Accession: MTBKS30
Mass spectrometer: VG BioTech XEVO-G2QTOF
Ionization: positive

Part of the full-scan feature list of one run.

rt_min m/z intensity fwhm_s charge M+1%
0.82 122.924 1.5e3 2 - -
0.82 206.885 9.1e2 3 - -
0.96 382.079 2.5e2 7 - -
1.08 162.024 7.8e1 2 - -
1.08 233.057 5.4e1 5 - -
1.10 76.021 5.8e1 4 - -
1.11 308.090 1.9e2 8 - -
1.12 162.019 1.4e2 3 - -
1.16 116.020 4.2e1 6 - -
1.22 116.013 3.9e1 3 - -
1.34 181.041 3.6e1 2 - -
1.37 163.021 4.4e1 3 - -
1.38 142.033 8.1e1 2 - -
1.38 164.017 6.6e1 2 - -
1.38 162.021 4.9e2 5 - -
1.39 290.079 5.5e1 2 - -
1.39 179.048 8.4e2 6 - -
1.39 144.012 1.8e2 2 - -
1.40 233.060 2.6e2 2 - -
1.40 142.037 1.9e2 2 - -
1.40 84.043 1.6e2 4 - -
1.41 233.066 1.8e2 3 - -
1.41 84.045 1.6e2 3 - -
1.41 144.008 1.2e2 3 - -
1.41 308.090 8.6e2 7 1 23
1.41 233.055 1.8e2 3 - -
1.41 215.045 5.2e1 4 - -
1.43 76.022 2.7e2 3 - -
1.43 130.050 1.7e2 4 - -
1.43 309.087 1.3e2 2 - -
1.43 116.019 1.5e2 3 - -
1.44 310.089 9.6e1 5 - -
1.52 68.998 3.5e1 4 - -
1.73 165.051 8.7e1 2 - -
1.73 136.076 7.0e1 4 - -
1.75 147.041 3.6e1 3 - -
1.76 123.045 6.3e1 3 - -
1.83 87.100 3.9e1 5 - -
1.85 132.107 8.0e1 4 - -
1.87 86.096 5.6e2 4 - -
1.89 132.102 1.6e2 4 - -
1.99 117.031 8.7e1 3 - -
2.00 163.040 2.6e2 4 - -
2.01 163.043 2.1e2 5 - -
2.01 89.040 4.9e1 6 - -
2.02 145.033 1.2e2 3 - -
2.02 135.045 1.3e2 3 - -
2.28 103.053 1.4e2 2 - -
2.28 107.048 5.5e1 3 - -
2.29 120.081 1.3e3 3 - -
2.29 166.085 4.3e2 2 - -
2.29 167.088 1.1e2 1 - -
2.29 149.057 3.9e1 2 - -
2.30 121.083 2.2e2 3 - -
2.44 273.056 2.3e2 6 - -
2.46 111.046 7.0e1 3 - -
2.48 163.037 3.8e2 3 - -
2.48 518.139 1.1e2 5 - -
2.48 273.062 3.6e2 5 - -
2.55 160.039 3.2e2 1 - -
2.56 206.045 9.4e1 2 - -
2.68 118.035 1.8e2 4 - -
2.69 135.044 1.6e3 4 1 9
2.69 89.039 1.1e3 4 1 12
2.70 107.050 1.5e2 5 - -
2.70 79.053 1.1e2 3 - -
2.70 165.044 3.9e1 4 - -
2.70 163.039 4.7e3 4 - -
2.70 145.028 2.1e3 4 1 13
2.70 117.033 1.3e3 4 1 7
2.70 107.046 1.9e2 3 - -
2.70 136.044 8.3e1 3 - -
2.92 611.153 3.8e2 6 - -
2.92 129.053 2.5e2 2 - -
2.92 613.160 7.2e1 5 - -
2.93 465.103 4.5e3 6 1 25
2.93 612.168 2.5e2 4 - -
2.93 345.059 5.6e1 5 - -
2.94 303.050 5.0e3 6 1 18
2.94 773.214 3.3e3 6 1 35
2.94 627.159 1.2e3 5 1 32
2.94 776.216 7.3e1 5 - -
2.94 449.107 7.0e1 3 - -
2.94 467.092 6.6e1 2 - -
2.95 85.031 6.2e1 6 - -
2.95 145.048 3.7e1 5 - -
2.96 305.045 7.2e1 3 - -
2.96 628.150 2.5e2 3 - -
2.98 147.063 6.5e1 1 - -
3.01 611.180 5.1e1 1 - -
3.05 147.068 1.2e2 5 - -
3.06 287.055 8.7e3 4 1 19
3.06 449.108 8.0e3 4 1 29
3.06 757.219 4.6e3 4 1 44
3.06 595.169 7.5e2 4 - -
3.07 71.049 4.6e1 6 - -
3.08 129.056 2.7e2 4 - -
3.08 612.154 2.0e2 4 - -
3.09 85.029 2.6e2 2 - -
3.13 612.162 3.2e2 6 - -
